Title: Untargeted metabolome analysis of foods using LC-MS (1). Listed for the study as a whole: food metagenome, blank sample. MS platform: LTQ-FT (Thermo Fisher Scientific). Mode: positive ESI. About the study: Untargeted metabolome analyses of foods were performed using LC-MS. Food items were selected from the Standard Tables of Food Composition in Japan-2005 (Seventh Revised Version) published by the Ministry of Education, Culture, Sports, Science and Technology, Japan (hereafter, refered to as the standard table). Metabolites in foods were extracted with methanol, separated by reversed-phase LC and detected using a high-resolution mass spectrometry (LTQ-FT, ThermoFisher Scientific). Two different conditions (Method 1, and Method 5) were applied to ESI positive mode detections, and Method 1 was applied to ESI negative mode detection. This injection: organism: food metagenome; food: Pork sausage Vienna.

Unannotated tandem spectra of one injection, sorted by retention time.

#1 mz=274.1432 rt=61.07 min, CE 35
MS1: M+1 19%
major (>40%): 189.0709 | minor (<10%): 86.0110 146.9799 152.0840 161.0483 171.0180 203.1680 257.2332

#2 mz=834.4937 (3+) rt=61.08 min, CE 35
major (>40%): 776.6815 1990.9230 | moderate (10-40%): 738.8183 809.3395 810.1802 1107.8822 1164.4088 1857.3097 1980.3337 1988.1024 1992.3772 | minor (<10%): 605.5552 655.3495 734.3521 739.5615 771.8737 821.3096 874.6658 986.2293 1015.1498 1157.1272 1157.7898 1165.2142 1942.6100 1959.3505 1986.5082 1994.0398 1998.8215

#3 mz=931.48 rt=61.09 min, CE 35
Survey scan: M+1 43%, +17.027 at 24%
major (>40%): 346.3333 890.1569 | moderate (10-40%): 275.1140 459.1891 631.8382 671.7263 856.6010 | minor (<10%): 607.0630

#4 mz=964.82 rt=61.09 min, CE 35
major (>40%): 531.3127 859.0797 928.2394 | moderate (10-40%): 296.7104 487.9347 657.1044 857.5239 886.2549 936.5974 946.2650

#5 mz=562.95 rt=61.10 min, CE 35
major (>40%): 267.1163 429.8557 484.3253 544.0392 545.1017 | moderate (10-40%): 284.3466 391.4709 494.0728 519.4044 554.7957 | minor (<10%): 465.3511

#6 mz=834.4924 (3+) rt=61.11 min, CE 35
major (>40%): 655.1437 776.6916 809.8439 1107.7802 1164.8279 1908.0319 | moderate (10-40%): 676.9799 738.9594 772.0323 873.5352 986.2932 1014.9463 1058.4637 1108.7451 1114.9266 1157.5635 1164.1318 1193.7528 1890.2211 1957.3035 1974.3279 1979.4696 1999.1521 1999.8556 | minor (<10%): 743.5510 929.6592 1927.3625 1941.1840

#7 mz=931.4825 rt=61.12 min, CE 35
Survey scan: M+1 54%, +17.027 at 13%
major (>40%): 462.4658 591.0786 759.4047 848.8428 913.8751 | moderate (10-40%): 434.2690 444.2715 482.0991 561.4546 579.9791 671.3638 744.7662 749.5639 787.9498 881.4389 912.9999 | minor (<10%): 624.6143 914.7175

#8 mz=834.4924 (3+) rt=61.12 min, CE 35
major (>40%): 776.9050 809.8158 1164.8944 | moderate (10-40%): 654.9344 655.6245 738.9700 810.6263 873.3943 986.6557 1107.9766 1108.6699 1114.8691 1157.8931 1193.6453 1194.6748 1933.2272 1943.9503 1950.1936 1954.6184 1969.3219 1999.9559 | minor (<10%): 737.9984 816.6946 987.7173 1015.5788 1164.1047 1165.7841 1997.6769

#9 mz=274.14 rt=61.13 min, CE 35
major (>40%): 188.9850 | minor (<10%): 86.1006 146.8583 151.9318 161.0255 170.9685 206.1136 246.2838 253.1857 256.2928 257.0533

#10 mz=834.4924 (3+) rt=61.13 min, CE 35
major (>40%): 776.6152 809.5488 1164.4434 | moderate (10-40%): 655.2908 729.5865 738.8714 873.3848 929.7188 986.4509 1107.7036 1108.3304 1114.9293 1193.7365 1895.1892 1899.8250 1979.6316 1987.6359 | minor (<10%): 605.5224 676.6260 701.4758 757.2325 760.1236 767.7167 1001.7535 1014.5656 1015.2745 1058.2424 1308.8038

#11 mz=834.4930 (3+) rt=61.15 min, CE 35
major (>40%): 776.8392 809.7165 1107.8207 1164.4663 | moderate (10-40%): 654.9154 739.0578 985.9691 1014.9639 1108.6444 1165.2766 1965.1742 1984.0012 | minor (<10%): 730.0842 734.3434 739.7264 757.4229 767.2587 873.0905 929.6514 930.2668 986.7772 1058.1816 1115.2821 1193.7084 1194.7422 1308.8619 1919.8737 1996.1031

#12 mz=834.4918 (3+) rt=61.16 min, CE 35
major (>40%): 776.6099 809.5522 1107.5771 1164.3672 | moderate (10-40%): 654.9893 677.0966 737.1935 771.9182 816.4167 873.1574 930.0782 1014.5912 1115.0015 1193.7063 1844.9633 1901.3157 1969.4882 1972.0144 1985.4694 1986.8517 1993.5725 1999.0120 | minor (<10%): 738.9394 986.1562 1157.1396 1957.6727 1965.4259 1986.2252

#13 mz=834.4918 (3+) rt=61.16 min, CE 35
major (>40%): 809.8714 1991.1907 | moderate (10-40%): 654.8777 776.5012 777.3038 1107.8092 1164.4977 1915.2467 1952.0868 1954.1317 1964.5482 1995.5725 | minor (<10%): 605.8730 739.3271 803.9906 873.0693 986.3311 1015.0732 1108.6328 1115.0557 1165.2351 1193.6768 1862.4105 1923.6171 1957.1887 1972.0061 1975.4139 1993.9586

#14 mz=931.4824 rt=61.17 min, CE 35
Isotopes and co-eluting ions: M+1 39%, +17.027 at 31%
major (>40%): 624.5914 831.5226 887.4328 | moderate (10-40%): 260.1485 282.1564 300.3177 541.3598 573.5354 627.9335 711.4362 771.3539 819.2910 903.0198 913.1751 | minor (<10%): 441.4337 589.3990

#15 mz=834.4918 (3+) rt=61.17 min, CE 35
major (>40%): 655.0725 776.6959 809.8893 1164.5471 1997.7628 | moderate (10-40%): 739.2228 777.3605 810.7736 873.4875 929.7540 986.4317 1014.9441 1107.5142 1108.4613 1165.3503 1193.7284 1947.3240 1969.1492 1971.7640 1972.5878 1999.1656 | minor (<10%): 762.3664 930.7437 1058.5455 1109.2461 1114.7823 1157.7225 1194.6838

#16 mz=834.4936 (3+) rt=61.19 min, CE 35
major (>40%): 739.1992 776.5641 809.8481 1164.4246 1959.7406 1967.5569 1980.1862 | moderate (10-40%): 655.1511 656.0566 772.1176 777.1768 873.2333 986.4028 1108.3282 1115.2450 1165.3365 1193.6167 1785.6068 1971.9729 1987.9420 1995.7457 | minor (<10%): 729.7723 737.8498 744.1517 1058.7692 1157.9177 1888.8479 1958.9088

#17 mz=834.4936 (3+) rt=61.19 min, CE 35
major (>40%): 655.0458 776.5589 809.6882 1164.4086 1903.3547 1907.5198 1995.5129 | moderate (10-40%): 657.8369 738.8910 757.5240 771.6948 816.3393 873.0862 986.0916 1014.6386 1107.6694 1108.4761 1114.7153 1157.3597 1193.5959 1919.3337 1924.1461 1943.5223 1951.6345 1957.1295 1972.4376 1979.4183 | minor (<10%): 767.4622

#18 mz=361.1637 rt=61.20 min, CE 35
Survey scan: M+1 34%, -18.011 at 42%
major (>40%): 343.1093 | moderate (10-40%): 240.9472 273.2515 287.3134 308.1094 312.3790 315.2684 332.3490 333.3157 | minor (<10%): 207.0437 210.8685 257.9918 276.0121 301.0375 318.1608 318.8660 320.0539 322.6813 325.1787 326.2177 341.3745 342.1653

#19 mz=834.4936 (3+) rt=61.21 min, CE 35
major (>40%): 655.1594 776.5551 777.1615 809.7042 810.3589 1107.8975 1164.4761 1165.5674 1958.8068 | moderate (10-40%): 738.9738 739.7720 771.8705 873.3574 929.9290 986.3107 1014.6319 1015.4472 1108.6934 1114.9541 1115.7761 1157.6421 1193.7825 1851.5935 1946.0963 1963.9281 1986.5182 | minor (<10%): 1109.3057 1913.4413

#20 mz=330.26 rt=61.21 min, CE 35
major (>40%): 271.1805 | moderate (10-40%): 312.1435 313.1909 | minor (<10%): 146.9966 165.2101 167.0409 193.0073 209.0041 225.0996 229.1714 237.2934 238.1411 240.1065 243.2836 267.2163 272.1451 281.0240 284.1375 285.0365 288.9639 295.1629 299.0935 303.2472 310.2847 328.1786

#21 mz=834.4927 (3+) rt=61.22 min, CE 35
major (>40%): 776.6029 809.8034 1164.4546 1913.0372 1999.5023 | moderate (10-40%): 655.2144 739.2028 777.3378 803.8773 810.7393 873.4485 929.7229 986.3148 1014.8123 1015.7007 1107.7905 1108.7712 1165.2864 1835.7098 1862.8542 1954.6581 1970.6658 | minor (<10%): 706.4617 729.7542 1157.4651 1193.6179 1933.8528 1960.1091

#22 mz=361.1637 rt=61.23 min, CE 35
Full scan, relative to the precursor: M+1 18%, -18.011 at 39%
major (>40%): 343.2044 | moderate (10-40%): 319.7756 325.0831 325.9674 329.3557 333.1434 | minor (<10%): 149.1324 154.0685 159.0305 175.1049 179.1806 197.1667 206.1258 206.9359 215.2558 222.2188 252.2573 254.9331 271.1917 283.0546 290.3530 301.1730 315.2279 316.2965 328.2724 330.1319 333.8685 344.0240

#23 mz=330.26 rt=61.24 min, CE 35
major (>40%): 271.1788 | moderate (10-40%): 312.1285 312.8903 | minor (<10%): 140.8148 187.2193 197.1686 210.1512 222.9783 225.0517 229.1371 239.1806 242.8843 251.2323 253.0579 267.1126 269.0900 280.0052 281.1241 284.0056 285.1443 285.9333 287.9892 299.1332 303.3250 313.9350 316.1770

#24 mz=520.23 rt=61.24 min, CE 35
major (>40%): 502.2686 503.2391 | moderate (10-40%): 290.2610 299.2317 358.2332 406.0535 416.1580 427.2845 459.3354 466.9844 474.4242 484.0764 488.9850 492.8630 510.8887 | minor (<10%): 391.1936 392.9482 436.4189 485.3812

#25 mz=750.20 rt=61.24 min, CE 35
major (>40%): 560.7681 610.9843 642.4134 671.6236 731.0667 732.2599 | moderate (10-40%): 233.1169 298.0743 419.2700 424.2949 437.0908 443.2136 451.3836 463.2099 507.5417 517.0729 519.0885 576.2660 594.2233 666.4426 672.3924 700.1883 704.3021 713.5836 716.8320 717.5358 718.4218 732.8711

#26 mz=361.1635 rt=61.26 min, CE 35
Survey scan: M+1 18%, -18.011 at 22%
major (>40%): 333.3391 343.1088 | moderate (10-40%): 212.9534 237.0005 250.0975 255.9666 271.9291 283.2544 297.1225 303.9102 310.7477 315.2719 325.3147 337.2162 344.3596 352.9151 | minor (<10%): 193.2217 242.1370 273.2354 279.1452 280.2504 288.2428 311.8973 322.7224 328.9919

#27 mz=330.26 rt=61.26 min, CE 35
major (>40%): 271.1603 | moderate (10-40%): 168.7906 | minor (<10%): 197.0753 199.0703 211.0494 223.2703 226.0997 228.1548 238.0692 239.2070 243.2440 250.9945 252.9973 256.2989 281.1009 284.1636 287.1318 288.9995 295.1061 299.0526 302.0596 303.1826 303.8692 312.3416 313.2048 315.0939 321.6866

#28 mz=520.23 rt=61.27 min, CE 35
major (>40%): 502.5750 | moderate (10-40%): 169.0242 181.0216 307.1891 345.2568 353.8286 425.0289 456.0320 470.2775 493.3489 | minor (<10%): 194.9846 236.0454 288.9966 294.1893 340.3310 353.2231 357.3623 361.8400 364.2856 375.1750 379.3143 406.6764 421.4236 431.2615 472.8851 478.5574 492.4382 513.7796

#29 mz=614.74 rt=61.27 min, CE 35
major (>40%): 462.3859 530.0892 581.6241 596.5812 597.3907 | moderate (10-40%): 316.3619 402.3936 448.2236 450.3503 478.2842 479.2205 484.9584 571.4077 579.0766 583.2591 585.5872 586.4212 | minor (<10%): 202.9548 315.3143 372.0823 420.4901 432.1816 464.3482 466.6947 502.3578 513.0126 578.1711 582.2993

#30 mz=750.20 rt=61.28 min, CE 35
major (>40%): 604.5423 647.0378 686.2465 731.5033 732.3832 | moderate (10-40%): 305.3670 362.1870 467.0720 612.2165 651.7403 657.2018 663.1169 725.1647

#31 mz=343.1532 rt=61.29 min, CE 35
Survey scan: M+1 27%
major (>40%): 325.2482 | minor (<10%): 122.9566 147.0339 175.1435 189.0022 195.1218 247.2426 249.2643 252.1337 259.1068 271.1492 276.1045 291.1279 300.3171 307.3326 311.1097

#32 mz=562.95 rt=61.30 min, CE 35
major (>40%): 353.0349 519.3134 528.4957 544.6480 545.2989 | moderate (10-40%): 375.1878 478.0999 521.1687

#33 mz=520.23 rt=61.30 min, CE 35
major (>40%): 346.3208 433.4309 439.3520 484.2940 492.2686 502.3759 | moderate (10-40%): 353.0934 357.1793 406.3554 406.9589 409.9935 444.9486 460.5558 478.6898 490.2421 503.5222 | minor (<10%): 484.9296 510.4825

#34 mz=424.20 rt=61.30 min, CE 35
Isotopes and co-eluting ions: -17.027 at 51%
major (>40%): 407.0067 | moderate (10-40%): 346.8202 406.3904 | minor (<10%): 183.9791 187.1263 193.0589 219.0773 241.0535 310.2758 327.1477 346.0939 350.4235 352.9692 363.3009 365.7351 370.8715 377.0299 393.1881 414.6844

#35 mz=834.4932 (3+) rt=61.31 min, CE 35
major (>40%): 777.1105 809.9949 1164.8954 1962.3273 1964.2766 | moderate (10-40%): 655.2182 656.0908 739.3099 810.8661 873.5433 986.5071 1108.4211 1109.3287 1115.2725 1165.9214 1922.5906 1973.7053 1991.7020 | minor (<10%): 768.0616 771.9240 816.8293 930.0734 987.3508 1014.9077 1052.4264 1193.7642 1194.7328 1977.8070

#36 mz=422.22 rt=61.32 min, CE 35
major (>40%): 387.0384 | moderate (10-40%): 392.3177 404.1862 405.0735 | minor (<10%): 156.8560 178.9927 233.1677 251.0387 297.1144 309.2260 311.2057 326.2645 327.3201 337.3066 343.6853 351.2732 361.9942 365.2241 369.4420 373.1922 376.3716 378.3380 388.0856 398.8836 401.9700 403.3913 407.1884 413.9719

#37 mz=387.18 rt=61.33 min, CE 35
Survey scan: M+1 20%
major (>40%): 181.0956 369.2760 | moderate (10-40%): 219.2255 233.1441 | minor (<10%): 144.9722 165.1131 166.8897 169.1917 183.0714 187.0965 189.1898 201.1445 207.1106 208.0684 220.1111 268.9858 274.2338 285.2184 295.0820 299.3680 320.6742 327.0075 345.3096 351.3313 353.2343 359.3713 368.3659 373.0990

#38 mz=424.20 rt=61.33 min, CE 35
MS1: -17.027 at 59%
major (>40%): 406.8769 | moderate (10-40%): 193.0972 | minor (<10%): 167.0996 265.1801 313.2132 346.8647 375.1136 378.4348 379.2023 380.1760 389.2223

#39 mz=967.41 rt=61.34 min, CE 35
major (>40%): 627.5136 896.1049 937.5049 | moderate (10-40%): 425.6780 780.0133 816.6932 | minor (<10%): 821.1750 913.3478 953.7426

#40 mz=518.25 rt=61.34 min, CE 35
major (>40%): 287.2501 456.2944 500.0695 | moderate (10-40%): 203.7961 352.4305 361.4095 363.1790 385.2178 471.8749 500.8453 | minor (<10%): 498.3958

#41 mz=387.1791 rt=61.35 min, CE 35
major (>40%): 181.0445 369.3003 | moderate (10-40%): 219.0179 233.1783 | minor (<10%): 144.9589 167.1107 183.0456 189.0221 215.1158 220.0762 220.8443 251.1158 254.9809 274.0687 280.9756 287.1720 299.2558 308.1682 313.3775 327.1976 328.1462 337.2910 341.1952 343.2349 351.3272 355.1079 359.3350 378.3228

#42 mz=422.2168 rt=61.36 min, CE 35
major (>40%): 387.0100 403.9624 | moderate (10-40%): 223.1347 251.0414 390.3981 | minor (<10%): 171.1717 172.9253 177.1748 214.8999 234.0407 243.1624 247.3041 261.2410 266.2266 271.1801 279.1865 320.1576 329.0997 341.2981 351.1683 355.6689 368.8708 371.9839 377.7683 391.0158 405.1245 406.9253 412.2912

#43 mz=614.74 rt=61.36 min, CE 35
major (>40%): 462.3246 | moderate (10-40%): 530.1374 597.4705 | minor (<10%): 230.0468 314.2235 360.1306 365.2470 385.1868 388.1732 427.4340 447.1194 450.2488 452.0067 464.3086 467.3603 477.9081 478.5117 502.1749 528.5018 542.3502 547.7847 555.4688 569.2983 577.9778 589.2113 596.4031 599.3005 610.9846

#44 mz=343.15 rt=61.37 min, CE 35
major (>40%): 325.3212 | moderate (10-40%): 297.0102 | minor (<10%): 136.1278 150.9628 161.0580 164.0319 177.1422 189.0498 215.0550 225.1970 255.1148 283.0765 293.1973 307.1554 308.2274 311.1666 312.2674 315.1969 316.1216 328.3146

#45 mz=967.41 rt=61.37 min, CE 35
major (>40%): 937.3311 | moderate (10-40%): 596.2505 678.1439 939.4121 | minor (<10%): 698.7869

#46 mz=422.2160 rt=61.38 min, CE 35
major (>40%): 387.0803 | moderate (10-40%): 369.2987 403.4260 404.0837 | minor (<10%): 231.1683 232.8723 235.0970 251.1487 254.1999 261.1468 277.2387 285.2788 297.0837 309.0926 311.0896 337.3439 340.0058 351.2948 354.0262 357.1692 371.2023 375.8967 382.1538 385.7947 391.3962 393.2550 405.0472 412.7821

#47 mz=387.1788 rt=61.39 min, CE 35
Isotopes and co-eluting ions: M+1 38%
major (>40%): 181.0286 369.1911 | moderate (10-40%): 219.1294 | minor (<10%): 138.1314 141.1673 144.8396 167.1120 183.0406 187.0310 195.1351 207.2282 220.0263 233.2671 252.8412 263.0480 274.2640 299.3101 301.1476 315.0158 327.0442 341.2059 342.1717 351.1646 352.3021 355.3266 368.0144 370.1891 387.1779

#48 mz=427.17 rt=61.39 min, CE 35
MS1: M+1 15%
major (>40%): 324.3112 333.2585 409.2767 | moderate (10-40%): 169.9471 233.7350 271.0138 272.8134 321.1628 365.2993 | minor (<10%): 309.0732 355.3830

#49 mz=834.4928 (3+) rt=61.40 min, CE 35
major (>40%): 655.1797 777.0627 810.0402 1108.3867 1165.2671 | moderate (10-40%): 658.2612 739.4885 772.6505 777.9084 810.7634 930.3441 986.9312 1015.4089 1109.2377 1115.5947 1158.0382 1164.5437 1166.1018 1195.7028 1806.4796 1826.9885 1916.0310 1955.0720 1971.0905 1986.5848 1994.1525 1996.4807 1998.6409

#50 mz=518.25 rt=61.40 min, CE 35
major (>40%): 499.9825 | minor (<10%): 203.1590 213.0232 253.1078 285.2877 320.1719 340.9153 356.8900 370.2216 386.4095 387.8674 396.3351 416.0477 443.2305 453.2349 456.1083 458.3124 460.4064 468.5128 471.0656 481.9356 483.1984 485.4861 487.0792 496.9849 501.0886 503.0162 509.5817

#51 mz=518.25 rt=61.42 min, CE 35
major (>40%): 500.0760 | moderate (10-40%): 280.2698 407.4490 482.4157 | minor (<10%): 359.0753 501.5546
